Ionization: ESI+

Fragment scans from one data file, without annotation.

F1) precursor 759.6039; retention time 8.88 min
-----
* 126.0222		999
* 221.0818		287
* 251.0342		671
* 281.0493		999
* 316.9852		287
* 341.0069		671
* 344.8487		287
* 376.0479		287
* 420.0415		287
* 429.0880		329
* 491.1313		287
* 504.1074		999
* 577.0049		287
* 626.0502		329
-----

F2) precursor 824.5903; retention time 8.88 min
-----
* 144.0447		428
* 298.1234		428
* 376.0414		489
* 450.1372		428
* 501.0617		999
* 523.0446		489
* 574.5458		489
* 626.0760		999
* 649.0690		489
* 773.0706		999
-----

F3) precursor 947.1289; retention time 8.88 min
-----
* 626.0685		489
* 645.0793		428
* 724.7549		428
* 751.0686		999
* 795.0377		489
* 938.3810		428
-----

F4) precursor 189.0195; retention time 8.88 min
-----
* 76.0212		172
* 82.0102		197
* 85.0782		598
* 101.0754		172
* 115.0611		172
* 145.9736		802
* 147.9905		999
* 164.0090		172
* 174.1046		197
-----

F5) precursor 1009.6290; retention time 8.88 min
-----
* 251.0335		329
* 688.5844		671
* 751.0266		329
* 751.5725		999
* 773.0706		287
* 813.5597		671
* 814.1039		671
* 818.0109		287
-----

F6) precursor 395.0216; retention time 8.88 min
-----
* 59.0593		50
* 108.0075		20
* 126.0219		999
* 128.0186		291
* 251.0379		30
* 253.0310		30
* 288.9886		109
-----

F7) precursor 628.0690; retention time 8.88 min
-----
* 126.0219		85
* 128.0154		29
* 250.2806		20
* 251.0379		999
* 253.0265		566
* 376.0494		98
* 378.0541		224
* 503.0606		20
-----

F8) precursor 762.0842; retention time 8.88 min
-----
* 175.0939		428
* 319.2500		428
* 359.0669		489
* 387.0325		489
* 419.0420		489
* 501.0289		489
* 501.0540		999
* 523.0239		489
* 626.0603		489
-----

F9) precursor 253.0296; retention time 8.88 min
-----
* 44.0475		37
* 44.0531		37
* 82.0649		18
* 98.9824		18
* 108.0148		249
* 110.0037		92
* 126.0204		999
* 127.0207		18
* 128.0171		862
* 163.0744		18
* 194.0713		16
* 197.0549		18
-----

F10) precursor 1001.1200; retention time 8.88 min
-----
* 501.0431		36
* 626.0343		36
* 626.0483		111
* 626.0905		299
* 689.0781		32
* 751.0963		999
* 876.1091		111
-----

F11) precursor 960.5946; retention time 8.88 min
-----
* 398.0381		340
* 585.9724		146
* 710.4977		166
* 773.1006		999
* 822.6741		146
* 943.4911		166
-----

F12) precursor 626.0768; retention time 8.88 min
-----
* 126.0218		116
* 251.0356		999
* 376.0519		217
-----

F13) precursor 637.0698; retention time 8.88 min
-----
* 126.0240		598
* 141.1141		172
* 251.0301		999
* 348.0865		172
* 387.0240		401
* 398.0318		401
* 470.1138		172
* 522.9984		197
* 523.0369		401
-----

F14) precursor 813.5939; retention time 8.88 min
-----
* 126.0204		999
* 251.0448		744
* 523.0449		245
* 626.0905		245
* 751.1039		500
-----

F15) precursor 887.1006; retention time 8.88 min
-----
* 251.0327		671
* 376.0514		287
* 501.0674		999
* 523.0248		329
* 574.5421		329
* 626.0336		329
* 637.0636		329
* 686.9067		287
* 699.5746		671
* 773.0316		329
* 773.0511		671
-----

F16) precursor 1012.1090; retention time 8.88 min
-----
* 496.1272		428
* 644.3301		428
* 699.5914		999
* 705.4918		428
* 745.0474		489
* 761.9738		489
* 762.0822		999
* 824.5812		999
* 994.6494		428
-----

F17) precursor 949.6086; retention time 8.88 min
-----
* 586.5422		287
* 648.0813		329
* 699.5654		671
* 773.0100		329
* 773.0803		999
* 832.6569		287
-----

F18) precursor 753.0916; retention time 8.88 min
-----
* 126.0173		51
* 251.0163		51
* 251.0363		468
* 253.0316		209
* 313.2797		45
* 376.0422		444
* 378.0442		788
* 486.2719		45
* 501.0568		209
* 501.0756		156
* 503.0620		999
* 628.0625		105
-----

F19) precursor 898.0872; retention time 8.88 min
-----
* 514.0526		151
* 523.0507		877
* 523.1373		352
* 648.0362		704
* 711.2463		151
* 773.0818		999
-----

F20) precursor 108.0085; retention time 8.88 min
-----
* 65.0340		144
* 81.0463		144
* 92.0494		295
* 93.0548		999
-----

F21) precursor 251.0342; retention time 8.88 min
-----
* 44.0493		45
* 108.0089		211
* 126.0218		999
-----

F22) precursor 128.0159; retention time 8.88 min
-----
* 41.0378		13
* 42.0340		26
* 43.9162		13
* 44.0493		999
* 45.0341		19
* 46.0650		13
* 66.9621		19
* 82.9592		13
* 86.0591		53
* 110.0050		13
-----

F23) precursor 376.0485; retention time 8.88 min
-----
* 108.0104		13
* 126.0203		999
-----

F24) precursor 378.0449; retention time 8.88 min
-----
* 126.0202		999
* 127.0268		26
* 128.0200		242
* 333.0791		26
-----

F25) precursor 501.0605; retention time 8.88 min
-----
* 126.0218		999
* 251.0400		704
-----

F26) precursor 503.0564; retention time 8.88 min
-----
* 126.0203		999
* 128.0186		500
* 167.0806		17
* 251.0379		322
* 253.0332		270
* 288.9838		19
-----

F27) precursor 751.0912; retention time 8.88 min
-----
* 126.0218		61
* 251.0333		512
* 376.0193		15
* 376.0519		754
* 501.0362		60
* 501.0645		999
* 626.1002		31
-----

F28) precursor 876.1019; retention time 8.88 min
-----
* 126.0156		11
* 251.0379		94
* 376.0440		150
* 501.0648		999
* 626.0760		909
* 750.9881		11
* 751.0842		56
-----

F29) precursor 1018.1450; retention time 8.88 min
-----
* 251.0268		28
* 501.0773		28
* 626.0724		153
* 626.0970		176
* 751.0919		736
* 813.5757		28
* 813.5957		70
* 876.0048		14
* 876.0753		247
* 876.0961		999
* 876.6069		28
* 1001.0237		14
* 1001.0637		90
* 1001.1169		100
-----

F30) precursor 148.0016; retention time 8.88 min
-----
* 45.0483		874
* 62.9671		999
* 70.0632		999
* 73.9998		999
* 118.0658		874
-----
